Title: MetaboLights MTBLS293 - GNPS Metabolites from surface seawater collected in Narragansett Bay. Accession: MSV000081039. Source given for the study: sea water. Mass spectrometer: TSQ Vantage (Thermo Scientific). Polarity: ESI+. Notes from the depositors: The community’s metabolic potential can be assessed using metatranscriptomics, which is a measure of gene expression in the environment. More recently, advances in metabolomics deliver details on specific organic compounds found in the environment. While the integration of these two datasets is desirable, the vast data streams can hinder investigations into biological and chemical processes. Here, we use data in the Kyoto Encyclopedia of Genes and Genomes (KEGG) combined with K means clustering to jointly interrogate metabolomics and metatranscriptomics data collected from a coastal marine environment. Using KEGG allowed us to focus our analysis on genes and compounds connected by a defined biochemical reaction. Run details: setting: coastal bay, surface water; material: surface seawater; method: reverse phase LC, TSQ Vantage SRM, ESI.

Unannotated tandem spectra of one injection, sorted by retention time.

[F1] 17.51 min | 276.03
111.9347:51 125.8615:44 151.0097:480 198.9346:999 216.9545:229 232.1389:52 234.9218:607 239.0716:40 243.1398:51 255.3095:91 257.1708:227 258.2447:87 259.0937:164 266.1805:113

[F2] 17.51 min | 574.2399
255.2859:38 416.9466:56 473.4911:45 495.4733:104 509.9329:54 536.8658:299 537.4921:265 538.3140:213 554.1447:39 555.1237:999 556.1137:733 556.8294:94 559.4101:120 565.0582:39

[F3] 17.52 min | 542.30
398.2385:43 399.3044:211 416.2303:35 417.3023:432 462.0134:22 477.8952:29 488.2686:78 504.7769:77 506.2357:351 507.1143:55 514.3022:40 523.4203:149 524.3072:999 525.0206:59

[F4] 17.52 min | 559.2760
505.2183:90 523.2674:73 524.3144:89 525.3583:51 541.1999:999 542.2159:836 543.2366:232

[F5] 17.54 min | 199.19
80.9156:56 82.0454:41 82.9688:87 83.8967:57 96.0758:39 97.0208:46 98.0060:64 107.0662:39 111.0400:61 143.1736:36 157.0405:116 157.9054:999 162.9635:36 181.0968:534

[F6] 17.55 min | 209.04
71.9059:126 100.0330:155 127.1186:999 148.9354:229 150.1270:151 152.9980:157 162.9515:305 167.0194:192 167.9928:154 169.1524:121 177.1057:482 181.1923:205 188.0148:252 191.0248:659

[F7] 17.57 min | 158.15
56.9318:41 76.0379:28 88.0296:54 101.9128:999 106.8703:144 115.9293:87 116.8861:531

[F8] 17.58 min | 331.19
185.0196:76 187.1198:48 217.0565:90 233.0380:60 235.1390:84 236.9911:50 239.2946:55 249.1073:92 271.1921:109 275.0626:92 276.9684:87 281.0706:46 295.1784:471 313.1497:999

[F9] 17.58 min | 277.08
173.0958:39 199.1186:999 200.0560:59 213.1386:55 223.2520:44 231.0634:144 231.9082:43 235.1650:514 235.9190:182 241.1450:160 255.9943:52 259.1283:455 261.0878:116 270.2253:45

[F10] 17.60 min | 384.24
193.1825:87 197.1551:100 203.0913:185 233.2526:234 249.2926:139 277.3041:174 295.3425:177 313.1770:608 320.7034:117 331.1964:999 348.1887:219 349.2014:578 366.0513:237 366.7542:398

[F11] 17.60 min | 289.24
190.0323:145 207.0670:169 208.9566:432 220.7777:172 229.0770:428 231.0531:311 233.0625:437 243.1389:375 243.9457:134 245.0250:308 246.0049:226 247.8098:956 253.1965:231 270.9110:999

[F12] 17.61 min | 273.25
191.0293:39 211.0715:25 213.2417:23 227.0368:97 228.1092:999 237.1798:22 255.1198:379 262.1128:31

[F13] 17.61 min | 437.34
216.8491:91 309.2000:155 327.2311:126 347.1674:167 374.1499:160 375.7005:49 377.2537:77 379.3631:78 391.2489:201 392.0130:999 405.1582:160 418.9897:272 420.7475:250 425.1831:119

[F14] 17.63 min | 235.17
122.9691:40 146.9943:48 161.0231:38 174.1744:49 175.1470:77 176.9369:52 179.0742:999 193.0569:166 194.0703:350 198.9984:32 207.1065:62 217.0292:213 217.9262:77 223.1770:46

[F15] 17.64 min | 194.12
99.9155:50 134.8827:446 138.1354:21 151.8906:66 152.8230:999 159.1639:22 166.0176:66 176.9598:37

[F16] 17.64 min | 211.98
93.8764:95 107.0684:49 109.9539:51 119.0959:144 150.1284:43 166.8395:46 169.0112:75 170.1303:999 170.8569:169 190.8732:67 193.0940:49 194.1606:184 195.1202:223 197.0294:40

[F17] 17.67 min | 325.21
213.1170:33 215.0386:20 268.1330:263 269.1157:999 279.0364:30 283.1275:22 289.0997:29 307.0296:125 308.0941:45

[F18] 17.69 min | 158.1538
56.9656:37 90.8649:45 102.0026:999 102.9607:632 116.0513:46 116.9965:83 117.9488:22 127.1171:22 131.0806:23 140.9094:34

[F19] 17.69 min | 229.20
97.0815:38 111.0679:25 148.0303:44 151.0189:64 156.0182:27 175.1796:68 176.0658:643 186.9904:47 187.8764:125 193.0759:55 194.0636:999 201.0181:42 211.1198:690 212.0427:753

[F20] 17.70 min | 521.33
251.2131:31 316.8689:93 447.8984:43 457.4886:39 463.1645:54 467.2430:334 478.2205:82 484.1153:40 485.1841:999 491.7773:26 503.0979:659 504.6027:57

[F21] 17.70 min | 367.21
233.1667:254 251.1600:59 255.2753:71 284.2099:75 285.2968:56 295.1887:62 308.9374:50 313.2990:72 321.1314:72 326.9668:67 331.2274:276 348.3280:176 349.1718:999 358.0050:79

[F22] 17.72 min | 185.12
110.9128:999 128.9138:44 141.0174:21 143.1204:33 143.8668:101 164.1801:28 167.0948:169

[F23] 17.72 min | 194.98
57.9531:65 132.9791:52 135.0370:225 135.9600:37 138.1293:86 138.9427:35 152.1935:21 152.8707:44 153.9195:999 159.0674:38 166.0538:29 176.0686:26 177.0072:179

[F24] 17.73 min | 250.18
169.9178:45 175.9505:30 190.1417:48 191.1368:57 192.8754:32 196.1752:44 204.1701:31 208.2107:63 208.9186:49 214.1775:49 231.0917:44 232.0219:145 233.2409:84 250.1781:999

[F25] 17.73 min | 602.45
232.0220:172 277.1207:60 291.0892:54 335.2040:40 353.1295:40 393.3206:79 418.9289:98 445.2800:55 458.4799:81 484.0056:82 566.4833:95 584.2061:48 584.7527:170 585.2550:999

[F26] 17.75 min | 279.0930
201.0043:624 202.0238:999 203.1002:52 220.1671:22 221.0950:20 238.9454:24 245.0241:26 262.0493:49

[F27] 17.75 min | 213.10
93.9383:999 171.1436:36 172.0074:45 185.0725:67 195.0492:112 196.1161:25 200.7861:32

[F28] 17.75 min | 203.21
69.0026:37 104.8726:35 119.0735:73 120.8753:63 129.9368:53 133.1121:38 143.0005:325 151.1937:33 158.1317:199 161.0647:335 170.9857:999 185.1318:278 185.8813:50 194.0744:290

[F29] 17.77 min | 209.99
127.1424:327 128.0154:87 153.0093:214 165.1464:91 168.1178:195 169.0287:999 173.8056:358 181.1544:69 182.0385:48 188.9301:117 192.0663:65 193.2075:169 194.1071:121 195.0784:59

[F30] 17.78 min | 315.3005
135.0704:69 158.1131:999 185.0333:160 186.9828:153 214.8935:71 228.2154:72 241.0586:298 257.8796:53 268.2847:65 269.1777:485 277.2173:178 279.0446:78 281.8981:57 297.0862:308
